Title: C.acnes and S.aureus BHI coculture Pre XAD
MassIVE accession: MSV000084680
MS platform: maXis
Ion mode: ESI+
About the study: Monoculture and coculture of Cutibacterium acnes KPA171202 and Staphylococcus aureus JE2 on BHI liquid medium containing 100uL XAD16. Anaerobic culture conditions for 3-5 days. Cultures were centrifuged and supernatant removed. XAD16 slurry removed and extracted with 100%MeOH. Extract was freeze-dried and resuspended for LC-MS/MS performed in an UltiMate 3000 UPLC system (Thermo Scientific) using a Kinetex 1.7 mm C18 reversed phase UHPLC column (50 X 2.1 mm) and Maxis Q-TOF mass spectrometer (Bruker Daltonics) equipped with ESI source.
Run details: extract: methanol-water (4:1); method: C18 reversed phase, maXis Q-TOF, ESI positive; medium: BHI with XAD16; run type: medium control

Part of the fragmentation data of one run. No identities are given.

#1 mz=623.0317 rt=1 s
289.9429	5
290.9267	4
291.9379	4
331.9539	12
351.9591	8
353.9565	4
393.9707	23
395.9666	5
413.9763	15
415.9736	16
455.9869	19
457.9839	6
475.9938	22
477.9895	43
478.9865	4
540.0057	100
541.0089	12
558.0165	34
559.0192	5
623.0317	97

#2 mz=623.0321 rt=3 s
289.9429	6
290.9272	4
331.9532	10
351.9618	8
353.9562	4
393.9702	22
395.9669	4
413.9758	13
415.9722	13
455.9877	18
457.9817	7
475.9924	23
477.9891	37
540.0060	100
541.0082	12
558.0173	30
623.0318	100

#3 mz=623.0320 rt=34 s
287.9483	4
289.9434	6
290.9273	4
329.9582	4
331.9540	11
351.9608	9
353.9547	5
373.9647	4
393.9709	21
413.9769	14
415.9716	12
455.9877	19
457.9833	6
475.9935	21
477.9891	36
478.9892	4
540.0062	96
541.0087	11
558.0168	31
559.0188	4
623.0324	100

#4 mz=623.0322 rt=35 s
287.9474	4
289.9445	6
331.9544	11
351.9592	8
353.9544	4
373.9647	5
393.9709	21
395.9662	4
413.9767	13
415.9711	14
455.9872	19
457.9831	7
475.9930	22
477.9895	39
478.9878	5
540.0062	100
541.0078	12
558.0158	32
623.0315	98

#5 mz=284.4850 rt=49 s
95.0616	6
110.0719	100
112.0874	8
115.0889	5
129.1021	7
138.0633	6
141.1017	7
152.0704	6
156.0775	85
157.0769	5
162.1030	5
166.0601	20
169.0972	13
185.1046	15
186.1206	9
207.1237	24
211.1192	92
212.1222	13
217.1096	12
228.1463	36
229.1441	6
231.1221	15
235.1190	73
236.1248	6
249.1447	9
253.1285	23
254.1317	6
266.1688	7

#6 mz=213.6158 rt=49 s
95.0595	4
109.0778	5
110.0715	100
111.0726	9
112.0859	4
125.0721	5
129.1058	5
156.0775	40
157.0783	7
162.1031	10
166.0604	4
169.0985	5
175.1168	7
185.1050	8
207.1254	11
211.1197	22

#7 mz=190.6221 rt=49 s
105.9619	17
107.9571	4
110.0725	100
122.0654	4
129.1048	7
156.0759	20
166.0610	4
176.1178	11

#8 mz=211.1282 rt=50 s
95.0609	4
110.0717	100
111.0743	6
156.0768	38
162.1022	5
183.1492	4
207.1241	5

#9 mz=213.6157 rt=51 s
110.0719	100
111.0741	13
152.0712	5
156.0773	34
162.1032	9
169.1017	6
190.0958	5
207.1231	8
211.1205	13

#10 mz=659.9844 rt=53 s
158.9638	27
177.0579	11
191.0764	100
192.0796	14
200.0412	14
207.0513	19
219.0816	75
220.0830	10
226.9521	55
235.0544	6
242.9294	11
259.0644	9
271.0741	7
287.0645	4
290.1198	6
292.1287	5
306.1137	5
327.0508	29
355.0570	9
359.1652	5
362.9291	4
387.1743	14
427.1261	5
427.1556	9
456.1532	4

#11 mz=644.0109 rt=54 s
158.9649	27
174.9381	9
177.0633	7
191.0769	64
200.0409	5
207.0493	7
207.0734	5
219.0821	59
220.0844	5
226.9512	100
227.9546	5
235.0567	17
242.9254	31
288.9209	5
294.9385	9
310.9110	4
327.0542	11
347.1445	7
355.0579	9
362.9268	15
378.8934	4
387.1725	7
404.1628	5
430.9148	6
455.1465	4
644.0098	42

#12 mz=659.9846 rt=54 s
106.9524	6
158.9632	28
174.9390	7
177.0709	5
191.0765	55
192.0797	6
200.0390	19
207.0535	8
219.0828	100
220.0846	6
226.9516	73
227.9586	4
235.0570	10
236.0618	5
242.9226	24
259.0624	4
313.0278	5
327.0546	16
355.0607	11
362.9256	15
387.1680	11
404.1614	4
430.9057	9
449.1056	4
455.1555	6
463.0183	4
